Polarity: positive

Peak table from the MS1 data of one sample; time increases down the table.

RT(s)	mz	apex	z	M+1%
1048	505.455	1.3e1	-	-
1048	540.543	5.0e1	-	-
1048	660.639	4.9e1	1	43
1048	588.534	4.9e1	-	-
1048	587.523	3.8e1	-	-
1048	549.497	3.5e1	-	-
1048	589.538	3.4e1	-	-
1048	716.688	2.7e1	-	-
1048	503.415	2.1e1	-	-
1048	507.462	2.0e1	-	-
1048	786.590	1.2e1	-	-
1048	589.421	1.1e1	-	-
1049	538.525	6.5e1	-	-
1049	688.659	4.7e1	-	-
1049	672.619	4.5e1	-	-
1049	686.652	3.7e1	-	-
1049	658.626	3.6e1	-	-
1049	601.537	3.0e1	-	-
1049	698.206	2.6e1	-	-
1049	593.567	5.9e1	-	-
1049	565.528	4.4e1	-	-
1049	445.304	3.6e1	-	-
1049	684.211	3.4e1	-	-
1049	698.218	2.9e1	-	-
1049	546.483	2.9e1	-	-
1049	768.744	1.3e1	-	-
1049	158.964	1.3e1	-	-
1049	752.697	1.2e1	-	-
1050	644.608	4.8e1	-	-
1050	663.653	3.1e1	-	-
1050	612.529	2.5e1	-	-
1050	749.534	2.5e1	-	-
1050	483.448	1.7e1	-	-
1050	702.669	5.2e1	-	-
1050	615.527	4.8e1	-	-
1050	551.512	4.7e1	-	-
1050	617.562	4.4e1	-	-
1050	806.556	4.3e1	-	-
1050	561.508	3.0e1	-	-
1050	626.553	3.0e1	-	-
